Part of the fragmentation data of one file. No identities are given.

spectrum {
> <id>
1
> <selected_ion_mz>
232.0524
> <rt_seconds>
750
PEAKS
180.0807: 35
214.0417: 1000
232.0523: 47
}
